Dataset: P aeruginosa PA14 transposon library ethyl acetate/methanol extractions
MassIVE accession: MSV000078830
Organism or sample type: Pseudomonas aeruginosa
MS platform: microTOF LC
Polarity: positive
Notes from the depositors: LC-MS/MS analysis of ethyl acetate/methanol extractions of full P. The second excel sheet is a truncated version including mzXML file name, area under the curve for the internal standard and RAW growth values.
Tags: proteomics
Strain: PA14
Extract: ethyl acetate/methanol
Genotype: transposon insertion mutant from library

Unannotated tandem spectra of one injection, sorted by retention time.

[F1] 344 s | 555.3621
553.349 (3), 538.397 (4), 467.439 (7), 451.283 (5), 441.272 (3), 438.225 (3), 411.290 (9), 410.294 (22), 409.288 (89), 408.677 (10), 407.264 (5), 385.218 (28), 359.190 (3), 358.193 (19), 357.190 (100), 354.340 (8), 340.323 (5), 305.124 (10), 300.234 (4), 273.130 (4), 241.172 (4), 240.176 (3), 239.162 (28), 237.040 (4), 231.132 (4), 229.147 (4), 211.131 (38), 206.073 (4), 187.060 (12), 171.010 (5), 169.048 (6), 159.809 (7), 159.068 (4), 153.135 (4), 129.986 (4), 109.106 (6)

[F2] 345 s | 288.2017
286.181 (100), 223.158 (8), 214.092 (9), 212.110 (9), 204.101 (7), 202.090 (18), 201.082 (13), 200.078 (7), 199.088 (11), 189.072 (9), 188.064 (28), 187.057 (13), 186.056 (61), 184.066 (10), 178.070 (9), 177.068 (22), 176.066 (19), 175.064 (88), 159.060 (17), 147.060 (8), 146.057 (14), 130.066 (9)

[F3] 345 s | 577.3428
577.336 (14), 575.403 (9), 408.207 (9), 407.203 (24), 381.176 (10), 380.174 (12), 379.173 (100), 322.066 (7), 270.188 (7), 237.150 (9), 233.118 (13), 215.096 (6), 104.996 (10)

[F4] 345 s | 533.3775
531.385 (16), 511.296 (8), 461.271 (7), 360.111 (6), 357.202 (5), 339.700 (14), 296.325 (9), 288.196 (6), 200.186 (8), 199.167 (35), 181.159 (39), 172.143 (19), 171.138 (43), 163.148 (53), 161.125 (9), 154.129 (13), 153.129 (100), 149.131 (6), 139.111 (10), 135.117 (20), 129.123 (12), 125.141 (10), 123.118 (10), 121.104 (10), 115.106 (6), 111.117 (16), 97.104 (10), 97.061 (10), 95.087 (17), 83.086 (10)

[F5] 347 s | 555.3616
555.354 (100), 553.350 (2), 544.196 (2), 481.280 (2), 411.215 (2), 410.298 (12), 409.292 (29), 386.232 (1), 385.229 (8), 359.374 (2), 359.173 (2), 358.195 (4), 358.034 (2), 357.189 (60), 340.323 (3), 317.132 (2), 291.148 (2), 284.185 (2), 240.170 (3), 239.166 (13), 229.140 (2), 212.132 (3), 211.131 (27), 187.056 (5), 180.152 (2), 169.048 (9), 167.012 (2), 153.136 (2), 137.086 (2), 135.116 (3), 95.081 (3)

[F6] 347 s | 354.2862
313.217 (71), 268.181 (45), 258.171 (57), 228.138 (66), 184.075 (100), 175.047 (36), 172.093 (75), 160.075 (39), 159.069 (79)

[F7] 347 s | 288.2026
286.181 (100), 273.130 (14), 232.170 (17), 200.069 (22), 198.091 (17), 190.081 (16), 189.084 (15), 188.070 (32), 187.062 (41), 186.056 (71), 179.110 (18), 176.060 (10), 175.063 (76), 174.058 (12), 170.065 (11), 162.130 (13), 159.062 (17), 146.067 (21), 93.072 (15)

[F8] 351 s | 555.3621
411.307 (5), 410.294 (19), 409.294 (100), 387.225 (3), 386.231 (4), 385.220 (21), 359.192 (3), 358.193 (10), 357.190 (83), 340.321 (10), 283.265 (5), 273.143 (2), 266.816 (3), 245.039 (3), 241.110 (2), 240.166 (3), 239.164 (19), 212.134 (7), 211.131 (59), 194.128 (2), 187.057 (7), 169.052 (11), 115.044 (2)

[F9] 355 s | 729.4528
729.445 (100), 726.140 (4), 657.227 (7), 644.090 (4), 607.200 (10), 591.564 (4), 584.373 (6), 583.384 (18), 532.281 (10), 531.283 (17), 438.323 (32), 437.328 (67), 422.727 (6), 409.090 (4), 393.045 (5), 385.222 (27), 375.218 (4), 333.112 (17), 317.113 (4), 316.109 (9), 315.109 (44), 311.156 (4), 299.186 (6), 296.337 (6), 273.183 (4), 267.205 (5), 240.163 (6), 239.166 (26), 211.832 (4), 200.954 (3), 187.060 (9), 169.047 (9), 127.038 (4)

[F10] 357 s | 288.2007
288.198 (100), 286.185 (33), 285.133 (5), 230.127 (5), 189.073 (7), 188.076 (17), 187.062 (12), 186.056 (20), 176.067 (8), 175.064 (36), 174.051 (11), 146.069 (7), 133.053 (7)

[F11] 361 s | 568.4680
568.460 (8), 483.254 (11), 481.266 (8), 478.306 (8), 424.316 (11), 423.296 (19), 371.217 (5), 369.357 (23), 368.353 (100), 328.313 (11), 311.290 (46), 300.013 (15), 286.177 (8), 277.297 (16), 235.132 (9), 226.945 (16), 123.121 (8)

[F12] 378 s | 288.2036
286.175 (100), 273.219 (12), 214.080 (24), 211.183 (17), 202.097 (16), 200.069 (15), 188.071 (33), 186.054 (62), 176.064 (21), 175.062 (57), 162.057 (21), 159.044 (23), 146.061 (19)
